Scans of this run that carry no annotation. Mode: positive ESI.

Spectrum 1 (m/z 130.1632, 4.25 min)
strong (>30%): 130.1630 88.1147
medium (5-30%): 87.0067 74.0259 74.0988 57.0718
weak (<5%): 71.9315 89.9427 113.9669 107.9537

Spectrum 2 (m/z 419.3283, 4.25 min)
strong (>30%): 71.0876 149.0279 85.1037 57.0718
medium (5-30%): 72.0829 127.1519 129.1067 262.1675 121.0318 70.0674

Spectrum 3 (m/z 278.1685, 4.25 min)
strong (>30%): 97.0677 115.0789
medium (5-30%): 189.1180 125.0634 55.0561 101.0629 123.0845 97.1042 69.0720 143.0745

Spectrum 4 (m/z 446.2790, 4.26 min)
strong (>30%): 401.2181 72.0829 107.0523 220.1396 123.0478 236.1348
medium (5-30%): 253.1624 237.1670 165.0596 149.0643

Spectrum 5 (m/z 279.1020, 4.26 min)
strong (>30%): 279.1014 149.0278 219.0637
medium (5-30%): 123.1206 206.1238 201.0522 97.0677 81.0722 115.0787 140.0748

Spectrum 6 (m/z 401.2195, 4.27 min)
strong (>30%): 72.0830 401.2189 107.0524 236.1350 220.1398 123.0478 253.1622 237.1665
medium (5-30%): 165.0597 149.0643

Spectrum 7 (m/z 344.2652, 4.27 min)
strong (>30%): 86.0990 72.0829 185.1705 213.1662
medium (5-30%): 231.1773
weak (<5%): 69.0720 55.0562

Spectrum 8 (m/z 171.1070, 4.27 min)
strong (>30%): 72.0466 89.0736 111.0838 83.0880 125.1000 55.0561
medium (5-30%): 107.0886 93.0726 69.0719 148.9812

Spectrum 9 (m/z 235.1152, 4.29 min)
strong (>30%): 235.1149 191.0874 217.1039
medium (5-30%): 147.0963 86.0991 173.0763 189.1081 161.1123 145.0806 118.0686

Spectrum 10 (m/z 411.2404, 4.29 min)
strong (>30%): 180.1074 138.0956 274.1519
medium (5-30%): 107.0525 168.1071 108.0842 305.1948 120.0844
weak (<5%): 162.0964 411.2409

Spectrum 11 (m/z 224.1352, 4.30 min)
strong (>30%): 224.1348 93.0727 165.0596
medium (5-30%): 121.0684 79.0566 58.0671 91.0570 119.0527 60.0827 95.0519

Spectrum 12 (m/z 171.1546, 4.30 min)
strong (>30%): 72.0466 89.0736 171.1543 111.0838 55.0562 83.0880 125.0997 148.9818
medium (5-30%): 107.0890 69.0721

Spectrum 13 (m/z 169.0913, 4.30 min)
strong (>30%): 109.0681 81.0724 123.0842
medium (5-30%): 111.0474 79.0566 127.0793 169.0910
weak (<5%): 151.0800 95.0882

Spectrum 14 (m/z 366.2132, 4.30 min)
strong (>30%): 173.1337 86.0990 120.0844 201.1297
medium (5-30%): 60.0464 87.0579 207.1194 166.0911 128.1107 149.0645

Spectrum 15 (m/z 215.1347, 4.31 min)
strong (>30%): 133.1053 215.1342 95.0883 151.1160 67.0564 91.0569 109.1043
medium (5-30%): 105.0730 123.0840 81.0722

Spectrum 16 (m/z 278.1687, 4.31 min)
strong (>30%): 97.0678 115.0789
medium (5-30%): 189.1179 125.0634 55.0562 125.0999 97.1042 215.1344 69.0720 169.0910

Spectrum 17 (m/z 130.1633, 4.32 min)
strong (>30%): 130.1631 88.1148
medium (5-30%): 87.0067 74.0258 74.0988 57.0719 84.0836 113.9672
weak (<5%): 78.0012 107.9535

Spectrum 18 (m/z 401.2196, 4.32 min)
strong (>30%): 72.0830 401.2191 107.0525 123.0478 220.1400 236.1351 253.1621
medium (5-30%): 237.1669 165.0599 149.0643

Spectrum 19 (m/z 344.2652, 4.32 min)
strong (>30%): 86.0990 72.0830 185.1705 213.1662
medium (5-30%): 245.1929
weak (<5%): 55.0561

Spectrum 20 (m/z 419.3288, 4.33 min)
strong (>30%): 71.0878 149.0280 85.1038 57.0719 327.1317
medium (5-30%): 295.1061 326.1254 312.1060 127.1516 252.0854

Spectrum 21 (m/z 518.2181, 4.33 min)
strong (>30%): 123.0479 121.0686 149.0644
medium (5-30%): 299.1003 161.0645 86.0991 287.0992 483.1810 255.0726 471.1774

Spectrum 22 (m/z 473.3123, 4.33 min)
strong (>30%): 86.0991 72.0830 229.1253 245.1933
medium (5-30%): 201.1296 102.0581 342.2115 84.0471 69.0722
weak (<5%): 132.1059

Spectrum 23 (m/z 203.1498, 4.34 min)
strong (>30%): 119.0893 159.1218
medium (5-30%): 203.1495 144.0981
weak (<5%): 69.0721 105.0732 91.0572 131.0894 185.1382 157.1062

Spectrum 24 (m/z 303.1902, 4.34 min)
strong (>30%): 203.1495 159.1218 115.0790 119.0892 73.0671
medium (5-30%): 69.0721 221.1603 180.1074 97.0679 121.1049

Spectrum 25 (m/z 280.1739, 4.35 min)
strong (>30%): 235.1149 217.1035
medium (5-30%): 191.0876 147.0966 189.1083 150.0313 149.0279 55.0563 202.0569
weak (<5%): 97.0674

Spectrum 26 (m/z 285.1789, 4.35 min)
strong (>30%): 203.1496 159.1219 119.0892 115.0789 73.0672 69.0721
medium (5-30%): 221.1602 161.1374 97.0678 121.1049

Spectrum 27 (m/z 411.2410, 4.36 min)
strong (>30%): 180.1075 138.0956
medium (5-30%): 274.1520 107.0525 168.1071 108.0841 305.1953
weak (<5%): 120.0844 411.2400 162.0961

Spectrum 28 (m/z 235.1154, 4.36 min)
strong (>30%): 235.1149 191.0873 217.1037 86.0991
medium (5-30%): 147.0964 173.0761 189.1083 161.1125 145.0804 118.0686

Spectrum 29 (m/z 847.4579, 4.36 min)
strong (>30%): 159.0966 86.0990
medium (5-30%): 132.0849 130.0691 187.0927 170.0657 244.1160 847.4592 74.0624 216.1198

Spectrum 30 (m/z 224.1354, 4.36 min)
strong (>30%): 224.1348 93.0727 165.0596
medium (5-30%): 121.0685 79.0566 91.0570 58.0671 126.0259 119.0530 60.0829

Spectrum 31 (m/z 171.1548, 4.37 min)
strong (>30%): 171.1543 72.0466 89.0736 111.0839 125.0999 83.0880 55.0562
medium (5-30%): 93.0727 107.0889 148.9812

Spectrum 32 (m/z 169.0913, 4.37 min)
strong (>30%): 109.0682 81.0723 123.0842
medium (5-30%): 111.0473 79.0566 169.0912 127.0791

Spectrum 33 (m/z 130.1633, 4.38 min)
strong (>30%): 130.1631 88.1147
medium (5-30%): 87.0067 74.0258 74.0987 57.0718 78.0012
weak (<5%): 71.9313 107.9536 84.0836

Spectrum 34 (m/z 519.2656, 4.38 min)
strong (>30%): 272.1361 123.0477
medium (5-30%): 138.0956 382.1744 107.0525 149.0642 519.2632 154.0909 254.1252 136.0802

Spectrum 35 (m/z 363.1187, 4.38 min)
strong (>30%): 151.0436 149.0641
medium (5-30%): 178.0679 196.0799 107.0525 121.0686 137.0638 167.0753 177.0603 135.0481

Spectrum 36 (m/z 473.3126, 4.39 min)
strong (>30%): 86.0990 72.0830 229.1252 245.1933
medium (5-30%): 201.1291 102.0582 342.2113 84.0469 70.0673 69.0720

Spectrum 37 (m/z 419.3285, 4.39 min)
strong (>30%): 71.0878 149.0279 85.1037 57.0719
medium (5-30%): 127.1520 180.7966
weak (<5%): 384.8863 406.3974 165.2108 219.8715

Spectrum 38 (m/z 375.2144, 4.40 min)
strong (>30%): 132.0849 244.1151 216.1195 159.0966 187.0923 85.0422
medium (5-30%): 170.0652 169.0810 130.0691 199.0924

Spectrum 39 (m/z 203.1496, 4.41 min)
strong (>30%): 119.0892 159.1217
medium (5-30%): 203.1497 144.0973 131.0893 91.0568 105.0732 87.9003
weak (<5%): 50.9649 104.0815

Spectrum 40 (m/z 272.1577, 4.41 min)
strong (>30%): 111.0475 255.1301 167.1119
medium (5-30%): 209.1231 237.1190 139.1156 121.1048 219.1079 109.0681 149.1007

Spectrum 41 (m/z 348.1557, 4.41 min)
strong (>30%): 285.1207
medium (5-30%): 267.1099 225.0981 169.0908 107.0522 97.0678 203.1492 348.1563 295.1073 189.0603

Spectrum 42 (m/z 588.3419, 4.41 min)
strong (>30%): 72.0830 86.0990 344.1551 245.0839
medium (5-30%): 102.0581 227.0723 199.0780 84.0469 181.0664 245.1932

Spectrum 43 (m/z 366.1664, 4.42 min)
strong (>30%): 123.0478 149.0643 121.0685
medium (5-30%): 167.0753 101.0629 97.0679
weak (<5%): 137.0635 103.0575 81.0723 109.0684

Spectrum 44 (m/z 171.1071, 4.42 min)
strong (>30%): 72.0466 89.0736 111.0838 125.0999 83.0879 55.0562
medium (5-30%): 93.0726 69.0721 107.0887 153.0954

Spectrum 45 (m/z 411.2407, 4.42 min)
strong (>30%): 180.1073
medium (5-30%): 138.0956 274.1517 107.0524 305.1949 168.1069
weak (<5%): 108.0840 120.0844 411.2397

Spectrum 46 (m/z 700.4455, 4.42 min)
strong (>30%): 70.0673 169.1386 86.0990 72.0830
medium (5-30%): 429.2838 197.1342 157.1021 700.4478 468.2949 74.0622

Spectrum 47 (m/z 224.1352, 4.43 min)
strong (>30%): 224.1348 93.0727 165.0597
medium (5-30%): 79.0566 121.0685 91.0570 58.0671 60.0829 119.0529
weak (<5%): 95.0520

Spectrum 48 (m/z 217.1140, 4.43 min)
strong (>30%): 173.0862 111.0475 217.1135 155.0750 83.0516 55.0562
medium (5-30%): 89.0624 101.0629 199.1025 129.0588

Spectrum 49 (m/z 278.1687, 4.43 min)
strong (>30%): 215.1342 197.1231 225.1189 115.0788 97.0677 161.1008
medium (5-30%): 243.1295 179.1124 55.0562 125.0993

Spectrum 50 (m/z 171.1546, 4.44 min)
strong (>30%): 72.0466 171.1543 89.0736 111.0838 125.0999 83.0880 55.0562
medium (5-30%): 148.9817 93.0729 69.0720

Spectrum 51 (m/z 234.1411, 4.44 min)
strong (>30%): 217.1134 155.0750 111.0474 173.0861
medium (5-30%): 83.0514 55.0561 101.0628 89.0622 129.0583 199.1021

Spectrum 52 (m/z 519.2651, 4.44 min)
strong (>30%): 272.1358 138.0955 382.1757
medium (5-30%): 123.0478 107.0524 288.1320 519.2616 154.0907 136.0801 94.0677

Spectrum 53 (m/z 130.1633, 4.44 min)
strong (>30%): 130.1629 88.1147
medium (5-30%): 87.0065 74.0259 74.0984 57.0718
weak (<5%): 78.0010 84.0834 113.9678 84.0471

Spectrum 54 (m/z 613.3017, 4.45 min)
strong (>30%): 462.2805 126.0257 480.2926 498.3045 337.2610
medium (5-30%): 209.1392 70.0672 227.1499 208.0703 319.2516

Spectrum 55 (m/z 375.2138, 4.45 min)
strong (>30%): 132.0847 244.1149 216.1194 187.0919 159.0965 85.0421
medium (5-30%): 170.0652 130.0688 86.0990 144.0849

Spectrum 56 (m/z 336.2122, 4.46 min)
strong (>30%): 97.0678 101.0629 115.0791 123.0843 109.0681
medium (5-30%): 169.0910 111.0475 99.0471 95.0883 59.0511

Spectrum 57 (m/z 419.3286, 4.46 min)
strong (>30%): 71.0877 149.0278 85.1038 57.0719
medium (5-30%): 127.1520 159.0970
weak (<5%): 167.0393 137.0849 69.0966 52.9738

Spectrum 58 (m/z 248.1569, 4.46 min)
strong (>30%): 167.1116 195.1077 213.1188
medium (5-30%): 139.1157 149.1004 177.0957 121.1049 107.0884 97.0678 93.0726

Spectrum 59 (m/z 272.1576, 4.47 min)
strong (>30%): 111.0474 255.1302 167.1116
medium (5-30%): 209.1231 121.1050 139.1160 109.0681 237.1187 123.1206 219.1088

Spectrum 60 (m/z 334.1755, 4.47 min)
strong (>30%): 281.1254 133.0689 107.0524
medium (5-30%): 145.0690 187.0812 205.0923 263.1147 161.0645 239.1136 105.0732

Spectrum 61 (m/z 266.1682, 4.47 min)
strong (>30%): 72.0830 107.0525 118.0900
medium (5-30%): 101.0629 59.0512 220.1400 57.0354 123.0843 71.0514 55.0563

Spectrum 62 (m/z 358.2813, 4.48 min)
strong (>30%): 86.0991
medium (5-30%): 199.1868 227.1828
weak (<5%): 69.0722 245.1939

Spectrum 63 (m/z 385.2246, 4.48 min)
strong (>30%): 220.1399 107.0524 72.0830 237.1669 385.2241
medium (5-30%): 149.0642 180.1073 219.1565
weak (<5%): 102.0942 303.1771

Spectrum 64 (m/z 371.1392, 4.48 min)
strong (>30%): 166.0914
medium (5-30%): 148.0803 291.1795 106.0685 273.1684

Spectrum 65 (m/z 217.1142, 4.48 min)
strong (>30%): 111.0474 155.0749 173.0862 217.1135 83.0516 55.0562
medium (5-30%): 101.0627 89.0624 129.0588 199.1024

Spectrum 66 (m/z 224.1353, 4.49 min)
strong (>30%): 224.1349 93.0727 165.0597
medium (5-30%): 121.0684 79.0566 91.0569 58.0671 119.0528 60.0828
weak (<5%): 95.0519

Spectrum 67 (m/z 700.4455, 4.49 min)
strong (>30%): 70.0673 86.0989 169.1384 72.0830
medium (5-30%): 429.2831 700.4432 197.1343 185.0978 516.3185 157.1380

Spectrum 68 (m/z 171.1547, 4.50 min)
strong (>30%): 72.0466 171.1542 89.0737 111.0837 83.0881 55.0562
medium (5-30%): 125.0999 148.9817 89.9426 93.0726

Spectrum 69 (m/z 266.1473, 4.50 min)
strong (>30%): 72.0830 107.0524 118.0898
medium (5-30%): 220.1398 101.0626 59.0511 55.0561 123.0840
weak (<5%): 97.0678 99.0472

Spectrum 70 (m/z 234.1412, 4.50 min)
strong (>30%): 217.1136 111.0475 173.0859 155.0752
medium (5-30%): 83.0517 101.0627 55.0562 89.0623 199.1024
weak (<5%): 97.0679

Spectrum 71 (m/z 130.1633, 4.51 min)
strong (>30%): 130.1631 88.1148
medium (5-30%): 87.0068 74.0259 74.0986 84.0833
weak (<5%): 57.0718 84.0470 78.0011 71.9316

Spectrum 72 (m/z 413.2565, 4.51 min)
strong (>30%): 182.1232 122.1002 307.2109
medium (5-30%): 107.0526 247.1874 413.2549 164.1118 83.0881 126.0951 108.0840

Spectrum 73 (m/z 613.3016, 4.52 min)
strong (>30%): 462.2805 126.0260 480.2935 498.3026 337.2634
medium (5-30%): 319.2513 209.1385 227.1501 516.3136 157.1057

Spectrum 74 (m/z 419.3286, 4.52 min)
strong (>30%): 71.0877 149.0278 85.1038 57.0719
medium (5-30%): 127.1521
weak (<5%): 295.9793 105.0338 297.3231 72.0316 179.9447

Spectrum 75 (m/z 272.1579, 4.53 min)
strong (>30%): 111.0474 167.1118 255.1304
medium (5-30%): 209.1230 121.1049 123.1205 139.1159 109.0682 81.0722 149.1007

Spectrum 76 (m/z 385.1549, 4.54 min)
strong (>30%): 180.1074 303.1794
medium (5-30%): 124.0795 107.0524 138.0956 220.1399 72.0830 237.1665 120.0845
weak (<5%): 96.0837

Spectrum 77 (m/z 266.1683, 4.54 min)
strong (>30%): 72.0830 107.0524 118.0900
medium (5-30%): 101.0629 59.0511 57.0354 71.0512 97.0677 99.0471 55.0562

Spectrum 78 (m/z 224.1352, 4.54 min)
strong (>30%): 224.1348 93.0727 165.0596
medium (5-30%): 121.0686 79.0566 91.0570 58.0671 60.0827 119.0530
weak (<5%): 113.9672

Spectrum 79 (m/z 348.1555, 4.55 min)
strong (>30%): 295.1052 267.1093
medium (5-30%): 136.0658 249.0988 313.1166 107.0522 221.1030 225.0976 242.1106 207.0865

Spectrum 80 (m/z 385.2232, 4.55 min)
strong (>30%): 180.1073 303.1793
medium (5-30%): 124.0795 138.0956 107.0524 120.0844 220.1397 96.0836
weak (<5%): 72.0829 237.1666

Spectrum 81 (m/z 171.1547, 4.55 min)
strong (>30%): 171.1544 72.0466 89.0736 83.0880
medium (5-30%): 55.0562 111.0837 125.0999 148.9813 89.9425 69.0721

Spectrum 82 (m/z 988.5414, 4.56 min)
strong (>30%): 159.0965
medium (5-30%): 86.0989 72.0829 132.0846 130.0692 84.0469 70.0672 302.1218 187.0932
weak (<5%): 101.0744

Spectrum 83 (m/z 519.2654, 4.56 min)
strong (>30%): 288.1317 272.1364 382.1761
medium (5-30%): 138.0955 123.0479 107.0525 519.2667 120.0845 149.0642 179.1001

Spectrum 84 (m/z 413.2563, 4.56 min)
strong (>30%): 182.1231 122.1001 307.2107
medium (5-30%): 107.0524 247.1869 413.2557 164.1119 126.0954 283.1197 120.0843

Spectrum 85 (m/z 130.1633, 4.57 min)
strong (>30%): 130.1630 88.1147
medium (5-30%): 87.0067 74.0987 74.0260 57.0718 78.0011
weak (<5%): 84.0835 85.0670 84.0472

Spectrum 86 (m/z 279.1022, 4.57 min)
strong (>30%): 279.1016 149.0278 219.0633 201.0526
medium (5-30%): 173.0565
weak (<5%): 81.0722 121.0319 91.0569 57.0718 97.0677

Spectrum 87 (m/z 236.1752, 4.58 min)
strong (>30%): 104.0738 236.1738 56.0515
medium (5-30%): 86.0990 105.0763 133.1078 87.1023 171.1249 135.0875 70.9507

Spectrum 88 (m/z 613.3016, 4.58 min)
strong (>30%): 462.2804 126.0257 480.2926 498.3038 337.2623
medium (5-30%): 209.1386 516.3122 319.2513 199.1541 227.1493

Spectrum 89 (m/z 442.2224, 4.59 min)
strong (>30%): 147.0485
medium (5-30%): 309.1060 119.0527
weak (<5%): 307.2004 289.1883 91.0568 102.0948

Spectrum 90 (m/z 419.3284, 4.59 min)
strong (>30%): 71.0877 149.0278 57.0718 85.1037
medium (5-30%): 353.2004
weak (<5%): 127.1521 288.0242 288.6983 81.9415

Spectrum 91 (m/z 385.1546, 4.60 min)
strong (>30%): 180.1073 303.1793
medium (5-30%): 124.0795 138.0955 120.0844
weak (<5%): 121.0921

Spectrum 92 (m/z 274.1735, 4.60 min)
strong (>30%): 239.1347 113.0631 111.0839 193.1281 257.1459 101.0627 111.0474 221.1236 211.1394
medium (5-30%): 175.1168

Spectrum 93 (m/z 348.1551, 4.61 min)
strong (>30%): 295.1052 267.1093
medium (5-30%): 249.0986 313.1158 136.0660 221.1022 225.0979 107.0525 242.1109 207.0860

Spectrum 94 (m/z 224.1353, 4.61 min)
strong (>30%): 224.1348 93.0727 165.0596
medium (5-30%): 79.0566 121.0684 91.0570 73.0669 58.0671 119.0525 60.0827

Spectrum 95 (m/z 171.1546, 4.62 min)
strong (>30%): 72.0466 171.1543 89.0736 83.0880 55.0561
medium (5-30%): 111.0838 148.9817 125.0998 89.9426 107.0887

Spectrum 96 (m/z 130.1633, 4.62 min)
strong (>30%): 130.1630 88.1147
medium (5-30%): 87.0067 74.0986 74.0258 57.0718
weak (<5%): 84.0833 113.9671 78.0010 86.0990

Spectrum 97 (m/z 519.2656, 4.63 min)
strong (>30%): 288.1315 382.1760 138.0955
medium (5-30%): 272.1361 107.0525 123.0475 519.2639 120.0842 154.0913 179.0995

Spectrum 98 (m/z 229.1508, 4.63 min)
strong (>30%): 229.1503 147.1212 81.0723 165.1324 105.0730 119.0891
medium (5-30%): 91.0570 175.1171 123.1205 67.0563

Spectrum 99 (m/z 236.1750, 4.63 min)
strong (>30%): 104.0737 236.1739 86.0991 56.0515
medium (5-30%): 105.0763 133.1081 87.1024 171.1254 135.0881 143.0929

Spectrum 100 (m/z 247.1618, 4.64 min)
strong (>30%): 229.1502 147.1213
medium (5-30%): 81.0723 165.1324 175.1171 105.0731 119.0892 157.1061 91.0569 123.1205

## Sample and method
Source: Mus musculus
Mass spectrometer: Q Exactive
Title: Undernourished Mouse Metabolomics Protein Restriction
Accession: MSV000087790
